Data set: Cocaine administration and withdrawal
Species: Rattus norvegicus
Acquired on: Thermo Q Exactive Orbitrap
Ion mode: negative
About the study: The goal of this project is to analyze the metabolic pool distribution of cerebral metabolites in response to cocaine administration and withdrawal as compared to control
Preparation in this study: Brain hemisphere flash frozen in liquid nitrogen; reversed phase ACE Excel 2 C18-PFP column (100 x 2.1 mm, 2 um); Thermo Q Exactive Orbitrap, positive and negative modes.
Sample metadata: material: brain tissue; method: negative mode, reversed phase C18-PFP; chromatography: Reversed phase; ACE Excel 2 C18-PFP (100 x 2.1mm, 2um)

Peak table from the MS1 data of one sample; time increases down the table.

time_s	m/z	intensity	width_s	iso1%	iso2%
93	288.2	6.7e3	2	-	-
93	557.2	5.9e3	2	-	-
93	858.3	6.3e3	2	-	-
93	719.4	6.3e3	2	71	-
94	229.1	1.9e4	2	-	-
94	420.2	1.4e4	2	-	-
94	964.8	1.0e4	3	-	-
94	372.2	1.8e4	2	25	-
94	664.0	1.6e4	2	-	-
94	393.1	1.3e4	2	31	22
94	810.1	1.1e4	2	-	-
94	713.0	1.1e4	2	27	-
94	369.2	2.2e4	2	21	-
94	753.2	1.6e4	2	35	25
94	243.1	1.2e4	2	-	-
94	971.7	1.1e4	2	-	-
94	378.2	7.1e3	2	-	-
94	478.1	6.7e3	3	-	-
95	259.1	2.8e4	2	12	-
95	945.9	1.7e4	1	42	16
95	663.1	1.2e4	2	-	-
95	170.1	9.0e3	2	-	-
95	935.0	6.7e3	2	68	-
95	945.2	5.5e3	4	-	-
95	694.8	3.3e4	3	27	-
95	977.9	2.8e4	3	49	25
95	769.0	2.2e4	3	30	-
95	825.0	1.4e4	2	42	19
95	895.9	1.3e4	2	-	-
95	453.3	1.1e4	2	-	-
95	327.9	9.5e3	1	23	-
95	486.0	8.5e3	4	-	-
95	288.1	8.3e3	2	-	-
96	330.1	1.3e4	3	-	-
96	316.2	1.2e4	2	-	-
96	301.2	6.0e3	2	-	-
96	874.1	5.8e3	3	-	-
96	228.0	1.0e4	2	-	-
96	134.1	6.4e3	2	-	-
97	383.2	1.8e4	2	-	-
